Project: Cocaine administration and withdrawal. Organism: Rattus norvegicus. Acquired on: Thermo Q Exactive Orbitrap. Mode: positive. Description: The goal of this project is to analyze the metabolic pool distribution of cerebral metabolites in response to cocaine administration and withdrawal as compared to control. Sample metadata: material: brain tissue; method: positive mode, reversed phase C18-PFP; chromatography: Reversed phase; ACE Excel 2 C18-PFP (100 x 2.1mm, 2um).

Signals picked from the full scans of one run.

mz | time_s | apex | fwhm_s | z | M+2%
989.9 | 268 | 3.5e4 | 4 | - | -
496.1 | 268 | 1.1e5 | 2 | 1 | -
491.7 | 268 | 4.7e4 | 1 | 1 | -
475.2 | 268 | 4.2e4 | 5 | 1 | -
649.6 | 268 | 3.6e4 | 2 | - | -
508.1 | 269 | 7.6e4 | 2 | 1 | -
205.0 | 269 | 7.1e4 | 36 | - | -
498.4 | 269 | 4.4e4 | 3 | 1 | -
487.4 | 269 | 4.1e4 | 7 | - | -
658.7 | 269 | 3.9e4 | 2 | - | -
843.1 | 269 | 3.7e4 | 4 | - | -
475.5 | 269 | 3.3e4 | 6 | - | -
506.9 | 269 | 1.0e5 | 2 | - | -
290.2 | 269 | 4.8e4 | 3 | - | -
851.6 | 269 | 4.5e4 | 3 | - | -
518.1 | 269 | 1.1e5 | 2 | 1 | -
775.7 | 269 | 7.7e4 | 3 | - | -
500.9 | 269 | 6.2e4 | 2 | - | -
751.4 | 269 | 5.0e4 | 2 | - | -
851.2 | 269 | 4.5e4 | 2 | - | -
945.0 | 269 | 3.8e4 | 2 | - | -
762.2 | 269 | 3.7e4 | 2 | - | -
673.2 | 269 | 3.2e4 | 2 | - | -
789.3 | 269 | 3.2e4 | 2 | - | -
808.1 | 269 | 3.1e4 | 7 | - | -
770.6 | 270 | 7.5e4 | 3 | - | -
873.5 | 270 | 6.0e4 | 3 | 1 | 30
684.6 | 270 | 6.0e4 | 2 | - | -
931.8 | 270 | 5.6e4 | 2 | 1 | -
878.2 | 270 | 5.4e4 | 3 | - | -
884.5 | 270 | 5.3e4 | 2 | 1 | -
883.3 | 270 | 5.3e4 | 3 | - | -
514.6 | 270 | 5.0e4 | 3 | - | -
792.3 | 270 | 4.3e4 | 2 | - | -
941.1 | 270 | 3.7e4 | 2 | - | -
791.2 | 270 | 3.6e4 | 3 | - | -
752.0 | 270 | 3.3e4 | 4 | - | -
813.7 | 270 | 3.2e4 | 3 | - | -
810.9 | 270 | 1.4e5 | 2 | 1 | -
512.3 | 270 | 8.8e4 | 4 | 1 | -
